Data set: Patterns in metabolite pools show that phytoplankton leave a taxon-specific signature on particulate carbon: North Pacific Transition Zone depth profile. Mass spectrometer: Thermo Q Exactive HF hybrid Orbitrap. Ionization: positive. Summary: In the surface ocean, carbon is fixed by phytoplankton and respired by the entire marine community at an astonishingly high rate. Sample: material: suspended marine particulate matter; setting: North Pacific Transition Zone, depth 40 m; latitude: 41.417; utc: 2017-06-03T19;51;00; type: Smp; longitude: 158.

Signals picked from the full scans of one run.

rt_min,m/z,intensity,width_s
20.97,238.898,5.8e4,86
21.00,96.958,1.3e5,98
21.05,84.912,8.1e4,50
21.06,239.932,8.0e4,91
21.08,137.984,3.3e5,118
21.08,162.929,2.5e5,96
21.08,290.035,1.0e5,93
21.08,236.897,8.4e4,85
21.08,214.099,8.1e4,26
21.08,341.104,8.0e4,111
21.08,212.033,7.9e4,101
21.08,136.022,5.1e4,455
21.08,302.869,4.7e4,46
21.09,136.950,1.4e5,99
21.11,211.952,4.6e4,90
21.13,356.006,8.7e4,88
21.14,123.041,7.7e4,153
21.16,343.896,3.9e4,85
21.17,166.975,4.7e4,99
21.22,213.094,4.0e4,31
21.29,104.082,5.1e4,49
21.33,203.956,2.5e5,100
21.46,250.051,1.9e5,32
21.46,178.903,7.9e4,24
21.47,180.904,5.0e4,24
21.52,180.894,5.9e4,28
21.54,300.841,4.2e4,14
21.55,218.896,2.1e5,25
21.55,160.901,2.0e5,20
21.55,284.867,1.4e5,24
21.55,75.100,1.3e5,421
21.55,324.860,7.3e4,22
21.55,220.887,6.6e4,41
21.57,266.866,6.0e4,17
21.57,219.930,5.0e4,29
21.59,268.893,2.3e5,81
21.60,390.832,5.3e4,20
21.60,286.859,3.9e4,33
21.67,308.886,1.2e5,25
21.68,242.879,3.9e4,20
21.70,334.874,7.7e4,15
21.70,312.892,6.4e4,17
21.71,374.858,8.1e4,20
21.76,648.821,5.4e4,11
21.78,92.071,8.6e4,314
21.79,629.843,5.2e4,8
21.81,149.014,6.7e4,242
21.81,797.807,4.4e4,8
21.81,808.797,4.3e4,6
21.81,682.825,4.1e4,7
21.81,398.994,4.0e4,220
21.81,140.118,4.0e4,151
21.81,732.803,4.0e4,12
21.83,671.835,6.3e4,5
21.83,713.825,5.4e4,8
21.83,755.817,4.2e4,6
21.84,766.808,4.7e4,7
21.86,78.956,2.6e5,29
21.86,135.077,3.9e4,287
21.87,104.009,1.4e5,4
21.87,152.128,5.3e4,516
21.89,324.846,4.0e4,251
21.90,132.138,1.0e5,413
21.90,313.996,5.4e4,4
21.90,107.086,3.9e4,414
21.92,118.123,2.5e5,656
21.92,132.102,2.3e5,7
21.92,146.925,1.1e5,7
21.92,149.060,8.8e4,416
21.92,405.200,7.9e4,7
21.92,115.123,7.2e4,94
21.92,396.874,5.6e4,5
